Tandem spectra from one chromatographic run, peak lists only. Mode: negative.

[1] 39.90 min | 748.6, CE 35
703.1 : 999,
716.7 : 382,
729.8 : 357,
719.3 : 178,
605.2 : 127,
686.6 : 124,
665.0 : 111,
701.7 : 99,
712.6 : 54,
503.3 : 38

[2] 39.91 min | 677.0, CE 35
581.8 : 999,
668.1 : 922,
631.0 : 613,
659.1 : 368,
576.2 : 353,
676.7 : 267,
612.8 : 183,
646.8 : 165,
634.8 : 150,
518.1 : 92,
531.2 : 77,
614.2 : 56,
609.0 : 41

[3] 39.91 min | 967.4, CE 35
807.3 : 999,
948.7 : 216,
944.0 : 178,
920.6 : 85,
921.7 : 62,
931.0 : 36

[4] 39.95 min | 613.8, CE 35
591.5 : 999,
567.1 : 810,
398.9 : 721,
568.0 : 606,
603.1 : 578,
578.2 : 558,
544.6 : 308,
496.9 : 303,
571.9 : 295,
604.5 : 288,
554.1 : 253,
569.1 : 251,
547.7 : 243,
523.9 : 220,
583.6 : 216,
478.0 : 195,
309.1 : 168,
550.9 : 161,
605.6 : 154,
595.9 : 138,
570.4 : 114,
545.9 : 103

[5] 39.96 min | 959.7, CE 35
915.4 : 999,
957.5 : 894,
927.2 : 788,
941.5 : 634,
923.8 : 312,
942.5 : 164,
916.7 : 138

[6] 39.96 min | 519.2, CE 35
476.1 : 999,
501.0 : 728,
429.3 : 341,
423.1 : 313,
502.0 : 308,
431.3 : 266,
500.1 : 226,
444.9 : 188,
373.3 : 181,
420.8 : 87,
235.0 : 86,
433.9 : 86,
450.8 : 53,
263.0 : 50

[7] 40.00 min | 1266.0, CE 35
1106.1 : 999,
1153.5 : 243,
1227.3 : 195,
1257.5 : 99,
1229.4 : 94,
1006.1 : 87,
1248.0 : 71

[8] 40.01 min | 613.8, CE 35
605.2 : 999,
568.2 : 577,
590.5 : 529,
569.1 : 376,
596.3 : 297,
562.0 : 255,
567.2 : 239,
533.2 : 221,
583.9 : 207,
586.1 : 190,
484.0 : 188,
594.5 : 186,
525.8 : 151,
604.5 : 130,
330.0 : 127,
526.6 : 127,
570.9 : 113,
595.6 : 99,
566.4 : 85,
601.9 : 78,
522.1 : 64,
519.7 : 64

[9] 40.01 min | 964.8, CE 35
875.0 : 999,
955.3 : 527,
934.6 : 76

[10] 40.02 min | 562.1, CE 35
529.9 : 999,
543.9 : 933,
499.8 : 558,
515.9 : 452,
538.4 : 445,
512.9 : 326,
553.5 : 314,
545.2 : 312,
474.9 : 283,
505.1 : 273,
531.9 : 208,
562.5 : 208,
539.3 : 139,
517.8 : 125,
546.9 : 117,
477.9 : 108

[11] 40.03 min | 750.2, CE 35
707.8 : 999,
718.2 : 592,
731.5 : 508,
719.5 : 500,
727.8 : 406,
732.1 : 336,
691.8 : 216,
706.9 : 205,
629.6 : 134,
692.8 : 122,
659.8 : 121,
674.8 : 86

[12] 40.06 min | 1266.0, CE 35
1106.0 : 999,
1005.9 : 256,
906.0 : 84,
575.2 : 81,
1260.0 : 61

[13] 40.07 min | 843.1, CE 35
815.3 : 999,
787.7 : 973,
798.4 : 809,
800.6 : 777,
750.7 : 643,
796.9 : 604,
822.7 : 411,
671.4 : 395

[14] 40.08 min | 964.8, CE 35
929.0 : 999,
756.2 : 588,
900.5 : 227

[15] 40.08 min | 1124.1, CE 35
1123.9 : 999,
1076.9 : 898,
1100.8 : 771,
1059.5 : 366,
776.2 : 256,
1101.7 : 239

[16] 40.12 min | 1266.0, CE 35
1105.9 : 999,
743.9 : 124,
470.1 : 102,
1006.1 : 101

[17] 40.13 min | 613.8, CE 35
581.3 : 999,
595.3 : 908,
569.9 : 596,
604.8 : 550,
596.0 : 461,
590.9 : 367,
570.8 : 222,
571.8 : 203,
614.0 : 182,
541.4 : 166,
591.7 : 164,
577.8 : 135,
568.1 : 131,
592.4 : 120,
542.1 : 104,
524.0 : 90,
502.6 : 76,
567.0 : 65,
568.9 : 65,
501.2 : 60,
522.8 : 55

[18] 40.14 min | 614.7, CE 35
591.9 : 999,
596.1 : 613,
567.3 : 371,
561.2 : 294,
605.6 : 285,
568.9 : 239,
597.2 : 209,
571.8 : 194,
297.8 : 184,
519.0 : 177,
523.2 : 174,
574.9 : 171,
614.5 : 116,
468.7 : 110,
276.6 : 106

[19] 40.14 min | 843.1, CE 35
796.8 : 999,
743.4 : 489,
733.5 : 342,
834.6 : 300,
800.7 : 252,
822.6 : 213,
793.0 : 208,
694.9 : 192,
771.8 : 188,
820.4 : 173,
799.5 : 153,
774.6 : 144

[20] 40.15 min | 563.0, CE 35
545.0 : 999,
516.5 : 580,
553.6 : 229,
561.1 : 197,
499.0 : 177,
513.5 : 100,
549.1 : 88,
496.0 : 86,
518.7 : 71,
495.1 : 54,
474.6 : 54

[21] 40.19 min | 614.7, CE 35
545.8 : 999,
597.5 : 768,
540.9 : 454,
570.6 : 371,
614.8 : 248,
571.3 : 245,
456.0 : 229,
558.9 : 204,
580.6 : 155,
561.4 : 153,
583.9 : 151,
572.2 : 148,
308.0 : 142,
529.9 : 139,
593.9 : 101

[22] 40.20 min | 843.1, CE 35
798.9 : 999,
820.3 : 876,
816.4 : 766,
824.2 : 551,
838.5 : 464,
771.4 : 329,
738.6 : 307,
768.6 : 285,
778.7 : 178

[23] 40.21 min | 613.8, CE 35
595.4 : 999,
590.0 : 661,
599.1 : 608,
604.4 : 530,
499.1 : 363,
492.0 : 282,
577.8 : 279,
546.0 : 268,
590.8 : 265,
567.2 : 218,
349.4 : 214,
399.8 : 132,
606.2 : 123

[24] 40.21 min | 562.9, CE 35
544.9 : 999,
530.1 : 974,
546.1 : 864,
516.9 : 572,
519.5 : 465,
553.7 : 384,
379.2 : 295,
549.1 : 269,
478.0 : 236,
484.2 : 228,
431.5 : 190,
427.2 : 159,
489.0 : 148,
465.5 : 104,
499.2 : 101,
543.2 : 93

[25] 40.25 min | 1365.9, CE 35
481.4 : 999

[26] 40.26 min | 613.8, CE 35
567.9 : 999,
590.3 : 751,
600.9 : 606,
481.7 : 337,
576.4 : 318,
525.3 : 311,
522.0 : 309,
613.6 : 276,
605.0 : 271,
599.0 : 245,
571.0 : 187,
524.1 : 186,
340.2 : 119

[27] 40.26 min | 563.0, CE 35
516.9 : 999,
562.7 : 409,
478.4 : 246,
519.0 : 230,
474.4 : 220,
517.7 : 200,
470.9 : 145,
546.9 : 139,
469.2 : 134,
539.2 : 131,
545.4 : 123,
413.1 : 120,
540.0 : 119,
432.9 : 107,
524.4 : 102,
521.0 : 83,
337.3 : 66,
544.7 : 51

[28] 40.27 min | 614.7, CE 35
569.1 : 999,
596.2 : 998,
596.9 : 394,
614.8 : 292,
359.1 : 225,
485.9 : 138,
546.0 : 138,
606.3 : 135,
530.8 : 129

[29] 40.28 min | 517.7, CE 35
444.0 : 999,
499.9 : 933,
494.4 : 579,
472.3 : 543,
394.0 : 501,
471.2 : 441,
477.0 : 337,
473.7 : 259,
260.9 : 246,
266.0 : 244,
424.9 : 179,
361.0 : 175,
402.5 : 165,
504.0 : 129,
449.8 : 120,
428.2 : 110,
443.2 : 104

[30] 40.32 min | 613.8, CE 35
567.7 : 999,
591.5 : 747,
595.3 : 512,
512.6 : 404,
517.1 : 274,
526.1 : 245,
538.1 : 241,
605.8 : 234,
528.8 : 200,
541.0 : 150,
588.9 : 129,
566.8 : 105,
568.8 : 95,
578.3 : 75,
569.5 : 71

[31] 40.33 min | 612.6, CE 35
565.9 : 999,
571.9 : 637,
562.1 : 625,
579.5 : 516,
465.5 : 509,
568.9 : 413,
595.1 : 333,
594.4 : 320,
521.9 : 234,
551.1 : 217,
537.8 : 214,
566.8 : 211,
517.3 : 197,
461.0 : 194,
603.3 : 184,
482.8 : 170,
546.4 : 158,
495.7 : 157,
545.1 : 137

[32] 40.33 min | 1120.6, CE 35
1080.6 : 999,
1093.3 : 993,
1100.5 : 783,
1049.7 : 507,
1073.7 : 143

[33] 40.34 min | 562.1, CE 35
552.7 : 999,
539.2 : 831,
543.1 : 689,
422.7 : 595,
466.4 : 211,
516.1 : 206,
516.8 : 168,
461.2 : 153,
543.9 : 100

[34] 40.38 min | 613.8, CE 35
596.0 : 999,
569.0 : 318,
544.8 : 301,
540.0 : 294,
527.5 : 211,
613.8 : 208,
577.8 : 150,
523.8 : 148,
524.9 : 133,
504.9 : 125,
572.9 : 117,
449.0 : 92,
567.6 : 76,
559.0 : 75

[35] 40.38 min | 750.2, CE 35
726.9 : 999,
727.8 : 768,
719.2 : 656,
686.2 : 410,
692.6 : 274,
714.5 : 267,
703.8 : 254,
648.0 : 225,
733.7 : 188,
731.8 : 181,
742.6 : 165,
653.6 : 77,
688.0 : 47

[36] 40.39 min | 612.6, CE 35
594.6 : 999,
582.9 : 848,
568.9 : 793,
526.3 : 539,
554.8 : 520,
566.6 : 472,
521.4 : 426,
589.9 : 391,
603.6 : 317,
502.1 : 309,
571.7 : 251,
588.9 : 250,
320.8 : 211,
516.6 : 203,
545.8 : 195,
552.7 : 187,
581.7 : 141,
584.7 : 122,
535.8 : 106,
496.9 : 106,
482.9 : 94

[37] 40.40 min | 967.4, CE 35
807.1 : 999,
442.2 : 910,
949.8 : 892,
805.9 : 296,
633.1 : 205

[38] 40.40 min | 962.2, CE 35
943.1 : 999,
934.8 : 845,
952.4 : 800,
869.8 : 601,
779.0 : 315,
915.8 : 227

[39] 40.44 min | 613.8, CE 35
555.5 : 999,
406.2 : 870,
550.2 : 849,
538.7 : 818,
468.1 : 769,
595.8 : 737,
547.1 : 609,
586.8 : 562,
544.9 : 411,
525.7 : 369,
567.7 : 350,
591.5 : 302,
292.2 : 255,
518.3 : 202,
529.9 : 156

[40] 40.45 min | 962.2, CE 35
928.0 : 999,
961.9 : 675,
943.6 : 474,
944.2 : 474,
745.8 : 244,
934.7 : 226,
847.9 : 179,
890.5 : 117,
916.8 : 68

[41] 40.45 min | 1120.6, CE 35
1070.8 : 999,
516.6 : 160

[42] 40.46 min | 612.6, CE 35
567.2 : 999,
531.0 : 941,
594.9 : 892,
566.2 : 770,
570.6 : 615,
527.1 : 571,
589.4 : 556,
565.3 : 487,
596.8 : 472,
547.5 : 426,
605.8 : 425,
572.0 : 388,
536.6 : 386,
543.8 : 369,
594.0 : 367,
590.8 : 265,
525.1 : 234,
541.0 : 215,
604.0 : 200,
612.6 : 190,
544.9 : 178,
444.2 : 172

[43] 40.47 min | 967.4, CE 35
941.0 : 999,
807.0 : 362,
927.3 : 351,
901.9 : 254,
945.6 : 197,
951.5 : 189,
893.2 : 189,
904.7 : 159,
920.9 : 157,
934.0 : 141,
961.0 : 124,
950.0 : 106

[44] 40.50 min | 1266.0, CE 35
1106.0 : 999,
1236.3 : 87,
784.2 : 40

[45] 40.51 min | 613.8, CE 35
577.4 : 999,
516.6 : 619,
570.2 : 406,
613.8 : 321,
596.0 : 305,
542.3 : 273,
521.2 : 189,
529.9 : 179,
566.9 : 172,
568.7 : 171,
353.2 : 135,
429.2 : 124,
553.8 : 122,
525.9 : 101,
548.9 : 88,
579.3 : 74,
607.2 : 67,
330.4 : 67,
571.1 : 61,
598.0 : 54

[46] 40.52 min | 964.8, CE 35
917.0 : 999,
890.5 : 542,
900.9 : 370,
921.4 : 349,
899.1 : 319,
950.7 : 309,
804.2 : 267,
917.9 : 267

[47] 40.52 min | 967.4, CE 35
821.8 : 999,
950.0 : 955,
807.0 : 896,
910.0 : 533,
935.4 : 449,
911.7 : 335,
864.7 : 278,
470.3 : 232,
948.9 : 209,
806.0 : 126

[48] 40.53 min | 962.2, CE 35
946.0 : 999,
943.5 : 326,
915.3 : 168

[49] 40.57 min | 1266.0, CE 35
1105.9 : 999,
1106.5 : 262,
1006.3 : 238,
906.0 : 228,
986.2 : 205

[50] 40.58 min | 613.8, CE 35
604.4 : 999,
567.1 : 997,
568.2 : 511,
506.9 : 410,
542.7 : 394,
554.1 : 361,
242.2 : 353,
594.7 : 330,
526.8 : 295,
557.8 : 259,
484.3 : 247,
596.0 : 218,
520.0 : 161,
356.9 : 160,
599.9 : 151,
555.9 : 150,
569.4 : 141,
558.9 : 135

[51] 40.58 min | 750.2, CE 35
704.2 : 999,
750.0 : 567,
560.1 : 527,
708.3 : 445,
731.9 : 439,
732.6 : 424,
706.4 : 418,
714.2 : 226

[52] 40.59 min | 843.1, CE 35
796.2 : 999,
365.4 : 662,
799.7 : 318,
756.5 : 248,
808.5 : 195,
812.7 : 180,
787.5 : 54

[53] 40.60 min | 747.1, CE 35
728.7 : 999,
729.6 : 466,
687.6 : 438,
689.5 : 340,
700.9 : 321,
707.0 : 316,
645.5 : 263,
711.0 : 205,
728.1 : 190,
480.0 : 161,
717.5 : 127,
637.7 : 100,
696.1 : 99

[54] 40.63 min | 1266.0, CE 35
1106.0 : 999,
1006.0 : 97

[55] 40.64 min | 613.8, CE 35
590.9 : 999,
595.9 : 898,
591.9 : 843,
567.2 : 706,
536.1 : 681,
575.1 : 421,
466.9 : 290,
362.9 : 230,
494.8 : 216,
570.9 : 169,
539.3 : 161,
473.0 : 159,
551.1 : 101

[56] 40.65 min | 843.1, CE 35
820.7 : 999,
797.1 : 560,
750.9 : 555,
762.1 : 544,
788.8 : 479,
822.9 : 457,
754.4 : 306,
755.6 : 229,
532.5 : 194

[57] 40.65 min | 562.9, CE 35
542.7 : 999,
545.4 : 840,
544.8 : 751,
516.3 : 549,
502.2 : 545,
517.0 : 519,
392.9 : 438,
531.1 : 421,
467.5 : 354,
472.9 : 325,
562.9 : 299,
505.8 : 288,
500.7 : 255,
519.0 : 254,
546.0 : 225,
447.2 : 200,
518.0 : 192,
194.8 : 161,
539.8 : 155,
488.5 : 154,
519.6 : 139,
534.9 : 126

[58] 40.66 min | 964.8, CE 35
907.9 : 999

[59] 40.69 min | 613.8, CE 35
567.8 : 999,
584.1 : 922,
569.9 : 471,
604.6 : 403,
596.2 : 303,
574.9 : 161,
475.0 : 156,
523.9 : 128,
555.7 : 126,
611.7 : 111,
557.6 : 100,
603.9 : 98,
414.0 : 86,
517.2 : 74

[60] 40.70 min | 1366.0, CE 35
1206.0 : 999,
1347.3 : 619

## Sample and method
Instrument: LTQ-FT (Thermo Fisher Scientific)
Sample: blank injection
Data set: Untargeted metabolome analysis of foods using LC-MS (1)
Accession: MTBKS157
